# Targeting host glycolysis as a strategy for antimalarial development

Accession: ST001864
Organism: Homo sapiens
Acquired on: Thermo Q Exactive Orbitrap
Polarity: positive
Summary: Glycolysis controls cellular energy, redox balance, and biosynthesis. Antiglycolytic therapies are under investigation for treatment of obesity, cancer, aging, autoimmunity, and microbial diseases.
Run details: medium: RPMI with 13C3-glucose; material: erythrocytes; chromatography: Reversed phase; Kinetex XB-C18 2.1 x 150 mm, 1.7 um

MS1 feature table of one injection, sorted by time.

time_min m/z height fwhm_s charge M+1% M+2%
2.86 144.138 4.8e4 8 - - -
2.87 100.113 5.5e4 16 - - -
2.88 176.927 4.9e4 5 - - -
2.89 135.945 4.9e4 13 - - -
2.89 133.086 4.7e4 8 - - -
2.89 215.139 4.5e4 7 - - -
2.89 225.221 4.5e4 9 - - -
2.90 103.055 5.3e4 11 - - -
2.90 87.064 5.0e4 15 - - -
2.90 138.091 4.5e4 9 - - -
2.91 225.185 5.4e4 18 - - -
2.91 159.102 5.0e4 4 - - -
2.91 152.128 4.8e4 4 - - -
2.91 349.054 4.4e4 9 - - -
2.91 112.087 4.2e4 5 - - -
2.92 156.077 5.3e4 12 - - -
2.92 113.000 4.5e4 5 - - -
